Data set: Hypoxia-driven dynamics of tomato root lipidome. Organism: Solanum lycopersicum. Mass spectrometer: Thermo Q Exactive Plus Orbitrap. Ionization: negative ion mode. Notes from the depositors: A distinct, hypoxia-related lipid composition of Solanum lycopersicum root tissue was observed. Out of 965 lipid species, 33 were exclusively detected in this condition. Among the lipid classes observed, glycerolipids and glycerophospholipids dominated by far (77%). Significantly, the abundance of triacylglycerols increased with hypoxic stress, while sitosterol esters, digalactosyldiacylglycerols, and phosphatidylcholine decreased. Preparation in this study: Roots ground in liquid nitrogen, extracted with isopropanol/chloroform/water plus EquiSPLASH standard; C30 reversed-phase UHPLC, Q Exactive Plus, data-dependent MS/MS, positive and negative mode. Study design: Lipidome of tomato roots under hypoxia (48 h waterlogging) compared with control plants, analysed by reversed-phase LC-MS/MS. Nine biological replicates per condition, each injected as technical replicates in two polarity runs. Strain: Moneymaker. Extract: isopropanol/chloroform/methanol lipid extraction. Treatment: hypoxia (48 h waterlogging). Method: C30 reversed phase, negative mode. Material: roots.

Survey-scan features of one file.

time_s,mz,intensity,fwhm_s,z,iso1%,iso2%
824,199.850,1.2e5,18,-,-,-
824,160.917,1.1e5,19,-,-,-
824,341.857,1.1e5,23,-,-,-
824,118.935,9.9e4,26,-,-,-
824,159.893,9.7e4,15,-,-,-
824,101.940,8.6e4,24,-,-,-
824,160.892,8.3e4,38,-,-,-
824,115.924,7.4e4,23,-,-,-
824,128.927,6.8e4,21,-,-,-
824,190.920,6.2e4,21,-,-,-
824,261.914,5.8e4,19,-,-,-
824,210.916,5.5e4,18,-,-,-
824,256.906,5.3e4,18,-,-,-
826,643.179,1.9e5,18,1,46,19
826,112.988,1.7e5,36,-,-,-
826,597.189,1.3e5,15,1,44,-
826,102.931,9.4e4,23,-,-,-
826,336.856,8.6e4,18,-,-,-
826,158.981,8.3e4,23,-,-,-
826,330.857,6.8e4,8,-,-,-
826,180.973,5.5e4,25,-,-,-
826,334.855,5.4e4,18,-,-,-
827,113.024,2.3e5,11,-,-,-
827,819.530,9.3e4,9,1,42,-
829,774.574,9.1e4,9,1,58,17
829,248.960,6.0e4,8,-,-,-
831,764.546,3.0e5,12,1,48,13
834,950.491,6.1e4,16,-,-,-
835,836.580,6.8e4,10,-,-,-
835,952.491,6.5e4,16,-,-,-
837,756.519,1.5e5,15,1,55,16
837,792.533,5.7e4,14,1,56,47
838,742.539,8.0e4,3,-,-,-
838,801.824,6.0e4,5,-,-,-
838,870.549,5.7e4,16,-,-,-
838,802.460,5.2e4,13,-,-,-
838,112.998,5.4e4,4,-,-,-
840,951.490,1.0e5,16,-,-,-
840,743.543,5.8e4,8,-,-,-
840,771.516,7.4e4,7,-,-,-
845,891.546,1.7e5,7,1,51,12
845,767.531,1.2e5,9,1,42,12
845,770.536,7.2e4,9,-,-,-
846,106.848,1.2e5,9,-,-,-
846,106.959,6.9e4,9,-,-,-
847,797.542,9.5e4,10,1,57,27
849,743.487,7.4e4,12,1,46,-
850,582.511,5.5e4,10,1,51,-
852,840.577,8.8e4,12,1,46,-
852,687.522,5.2e4,16,-,-,-
853,565.510,1.8e5,11,1,34,35
854,397.369,4.2e5,10,1,25,6
854,768.552,5.2e4,5,-,-,-
855,529.532,1.8e5,13,1,47,-
855,592.529,1.0e5,14,1,36,-
855,112.998,6.0e4,23,-,-,-
856,600.521,1.9e5,11,1,36,-
856,642.520,1.9e5,13,-,-,-
856,977.506,6.4e4,13,-,-,-
857,113.988,4.2e5,5,-,-,-
857,812.545,2.1e5,15,1,48,20
857,668.509,7.3e4,9,1,39,-
859,987.627,3.0e5,12,1,65,28
859,112.980,1.5e5,20,-,-,-
860,145.923,4.2e5,24,1,12,-
860,697.482,2.6e5,11,1,43,10
860,717.472,2.1e5,25,1,39,15
860,580.495,1.9e5,11,1,37,-
860,786.574,1.7e5,11,1,51,17
860,112.981,1.4e5,23,-,-,-
860,113.024,1.4e5,8,-,-,-
860,112.946,1.3e5,17,-,-,-
860,114.989,1.2e5,14,-,-,-
860,112.990,6.7e4,18,-,-,-
860,112.998,6.7e4,12,-,-,-
860,160.917,5.6e4,23,-,-,-
860,101.940,5.4e4,18,-,-,-
862,212.910,3.7e5,12,-,-,-
862,189.920,2.8e5,19,-,-,-
862,101.932,2.2e5,24,-,-,-
862,117.918,2.1e5,25,-,-,-
862,145.930,1.6e5,21,-,-,-
862,695.466,1.5e5,20,-,-,-
862,112.988,1.4e5,25,-,-,-
862,226.978,1.3e5,9,-,-,-
862,130.928,1.2e5,26,-,-,-
862,258.901,1.1e5,8,-,-,-
862,341.857,7.9e4,9,-,-,-
862,437.206,7.2e4,9,-,-,-
862,200.858,7.0e4,6,-,-,-
862,648.482,6.9e4,9,-,-,-
862,118.935,6.1e4,14,-,-,-
862,180.973,6.0e4,12,-,-,-
862,694.474,5.7e4,5,-,-,-
862,158.968,5.3e4,12,-,-,-
863,861.550,2.4e5,15,1,54,19
863,112.945,1.5e5,16,-,-,-
863,807.530,1.4e5,11,1,57,-
863,112.987,1.0e5,15,-,-,-
863,173.925,8.3e4,16,-,-,-
